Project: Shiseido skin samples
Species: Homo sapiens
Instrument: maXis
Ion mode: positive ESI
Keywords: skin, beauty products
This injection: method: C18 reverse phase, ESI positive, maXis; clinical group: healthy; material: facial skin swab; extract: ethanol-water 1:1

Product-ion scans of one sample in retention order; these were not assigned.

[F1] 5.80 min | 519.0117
strong (>30%): 507.498 103.076 205.144 117.091
medium (5-30%): 175.102 95.010 191.122 421.288 407.175 325.161 498.917 235.169 89.059 501.217

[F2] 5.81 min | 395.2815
strong (>30%): 395.278
medium (5-30%): 296.294 233.114 248.100 335.191 393.696 233.157 264.127 393.302 306.137 257.128 379.327 211.129 245.071

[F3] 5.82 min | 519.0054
strong (>30%): 507.498 117.090 507.998 498.489 103.070
medium (5-30%): 499.082 161.115 101.101 475.851 121.098 379.272 183.173 416.803 511.515

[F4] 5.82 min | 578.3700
strong (>30%): 117.093 161.119 440.857 576.390 575.340 157.100 352.022 576.319 363.213 575.378 557.035 125.098 372.737 418.167

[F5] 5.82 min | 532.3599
strong (>30%): 117.095 177.109 532.360 103.073 507.497 281.198 419.841 225.141 397.345
medium (5-30%): 215.184 191.106 285.169 194.124 484.462

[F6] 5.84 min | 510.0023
strong (>30%): 133.087 507.494 103.073 161.114 498.492 143.109 499.009 118.093 208.777 117.090 507.661 391.181 223.139 391.406

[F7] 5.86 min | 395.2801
strong (>30%): 395.279
medium (5-30%): 393.264 386.400 143.109 290.129 366.837 376.913 333.209 183.136 301.217 244.096 386.776 343.169 356.124

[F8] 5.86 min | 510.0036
strong (>30%): 507.496 205.147 147.101 103.075
medium (5-30%): 347.207 448.845 498.988 370.255 117.089 483.285 161.132 498.486 135.103 362.223

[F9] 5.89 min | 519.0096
strong (>30%): 517.334 507.498 498.491 370.359 517.279 131.114 356.252 454.935 117.091 395.484 380.857 231.135 321.196 478.053

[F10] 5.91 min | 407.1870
strong (>30%): 407.185 405.163
medium (5-30%): 373.867 405.285 336.881 320.157 334.149 351.125 261.180 366.009 387.452 245.079 227.199 357.400

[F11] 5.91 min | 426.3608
strong (>30%): 426.356 307.263
medium (5-30%): 308.266 103.076 194.908 204.122 350.201 424.170 227.204 86.060 137.094 238.944 245.154 342.987

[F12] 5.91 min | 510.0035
strong (>30%): 498.490 508.002 507.500 103.076 373.697 484.481 213.088 493.136 187.114 274.169 95.083 258.064
medium (5-30%): 191.128 190.115

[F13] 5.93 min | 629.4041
strong (>30%): 629.402
medium (5-30%): 117.089 626.918 489.299 102.065 403.248 191.130 103.072 401.018 190.142 163.085 172.109 310.280 547.370

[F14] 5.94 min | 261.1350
strong (>30%): 261.135
medium (5-30%): 225.135 259.131 243.136 221.177 183.093 245.191 245.153

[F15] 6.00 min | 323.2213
strong (>30%): 323.219
medium (5-30%): 321.239 281.166 97.064 269.137 295.101 300.900 277.091 171.110
weak (<5%): 293.091 305.919 283.157 267.121 266.938

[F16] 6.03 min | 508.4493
strong (>30%): 508.444
medium (5-30%): 295.313 133.104 121.094 303.262 453.936 439.351 409.948 383.221 187.130 506.241 323.880 309.282 383.850

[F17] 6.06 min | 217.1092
strong (>30%): 217.105
medium (5-30%): 179.930 133.924 121.100 178.136 97.100 189.039 181.879 181.806

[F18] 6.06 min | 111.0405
strong (>30%): 91.027 88.025 99.015 86.015

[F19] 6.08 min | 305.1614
strong (>30%): 209.160 149.137 240.971 153.005 256.148 223.103 219.048 284.165 160.894
medium (5-30%): 242.121

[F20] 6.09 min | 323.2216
strong (>30%): 323.220
medium (5-30%): 311.725 197.911 205.066 304.965 230.947 217.153 287.211 175.111 304.188
weak (<5%): 161.010 179.024 320.924 276.083

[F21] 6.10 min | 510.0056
strong (>30%): 498.497 143.106 227.205 507.497 495.529
medium (5-30%): 245.243 321.919 158.155 323.220 387.717 117.092 453.194 431.968 114.093

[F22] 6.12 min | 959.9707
strong (>30%): 959.978 197.161 958.404
medium (5-30%): 731.836 335.191 263.157 830.189 927.114 628.417 696.783 783.605 600.510 235.117 456.089

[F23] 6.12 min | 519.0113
strong (>30%): 507.494 516.408 517.405 498.492 517.340 507.995 456.382 363.662 519.008 449.355 227.215 425.834 450.265 395.486

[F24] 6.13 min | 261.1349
strong (>30%): 261.132
medium (5-30%): 183.095 101.061
weak (<5%): 234.924

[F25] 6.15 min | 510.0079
strong (>30%): 508.447
medium (5-30%): 227.207 282.281 507.494 227.173 498.480 144.080 399.194 283.275 245.136 172.033 191.067 315.007 336.228

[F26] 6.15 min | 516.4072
strong (>30%): 516.407
medium (5-30%): 502.937 189.151 487.253 364.835 191.141 513.314 259.173 491.153 117.111 159.108 456.383 308.219 293.070

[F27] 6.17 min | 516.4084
strong (>30%): 516.403 507.496 177.111 309.277
medium (5-30%): 246.143 103.071 349.872 227.211 250.171 238.147 401.267 514.289 301.161 155.106

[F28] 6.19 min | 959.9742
strong (>30%): 959.964
medium (5-30%): 756.597 745.815 770.912 409.211 954.319 556.746 753.670 107.066 598.323 854.250 516.122 944.008 957.582

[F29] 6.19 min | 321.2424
strong (>30%): 321.239
medium (5-30%): 189.060 305.251 252.907 206.093 219.132 255.859 319.217 303.194

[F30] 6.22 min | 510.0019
strong (>30%): 508.450 227.197 507.490 309.277 204.916 201.129 179.112 239.871 229.918 438.975 247.163 155.103 245.180 241.188
